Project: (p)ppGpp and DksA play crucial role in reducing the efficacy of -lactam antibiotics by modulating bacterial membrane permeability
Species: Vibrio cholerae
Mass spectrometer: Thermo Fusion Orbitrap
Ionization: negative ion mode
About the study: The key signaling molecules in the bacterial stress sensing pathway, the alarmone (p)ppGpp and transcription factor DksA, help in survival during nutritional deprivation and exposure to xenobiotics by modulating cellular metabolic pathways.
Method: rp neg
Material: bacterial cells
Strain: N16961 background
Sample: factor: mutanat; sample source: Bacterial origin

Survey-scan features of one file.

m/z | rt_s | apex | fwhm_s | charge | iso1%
544.8620 | 469 | 4.7e3 | 44 | - | -
421.8837 | 469 | 3.9e3 | 7 | - | -
157.0869 | 471 | 1.5e4 | 16 | - | -
196.9843 | 471 | 1.1e4 | 59 | - | -
285.0006 | 471 | 9.5e3 | 59 | - | -
412.8990 | 471 | 8.9e3 | 117 | - | -
372.9017 | 471 | 8.1e3 | 89 | - | -
252.9743 | 471 | 5.1e3 | 18 | - | -
162.9398 | 471 | 4.3e3 | 11 | - | -
231.9436 | 472 | 1.5e4 | 223 | - | -
340.8996 | 472 | 9.2e3 | 126 | - | -
290.9712 | 472 | 7.0e3 | 16 | - | -
236.9993 | 472 | 5.5e3 | 43 | - | -
548.8739 | 472 | 5.4e3 | 103 | - | -
515.9063 | 472 | 4.9e3 | 21 | - | -
136.9096 | 472 | 4.9e3 | 35 | - | -
186.9824 | 472 | 4.1e3 | 19 | - | -
233.1548 | 474 | 1.2e4 | 321 | - | -
440.8892 | 474 | 8.2e3 | 73 | - | -
595.8595 | 474 | 7.7e3 | 50 | - | -
479.8691 | 474 | 6.5e3 | 152 | - | -
284.9806 | 474 | 6.2e3 | 34 | - | -
265.0105 | 474 | 5.0e3 | 30 | - | -
245.8931 | 474 | 4.9e3 | 12 | - | -
142.9961 | 474 | 4.0e3 | 25 | - | -
127.0763 | 476 | 1.7e4 | 12 | - | -
199.0000 | 476 | 1.4e4 | 34 | - | -
191.0137 | 476 | 1.3e4 | 67 | - | -
204.9567 | 476 | 1.0e4 | 140 | - | -
212.9982 | 476 | 4.8e3 | 12 | - | -
91.2349 | 476 | 4.5e3 | 12 | - | -
219.0051 | 476 | 4.5e3 | 11 | - | -
174.8290 | 476 | 4.0e3 | 18 | - | -
147.9628 | 478 | 1.4e4 | 181 | - | -
118.9924 | 478 | 8.1e3 | 69 | - | -
276.9241 | 478 | 7.1e3 | 55 | - | -
221.9029 | 478 | 5.2e3 | 71 | - | -
201.1132 | 478 | 5.2e3 | 12 | - | -
449.8557 | 478 | 4.0e3 | 12 | - | -
269.1033 | 480 | 2.4e4 | 9 | - | -
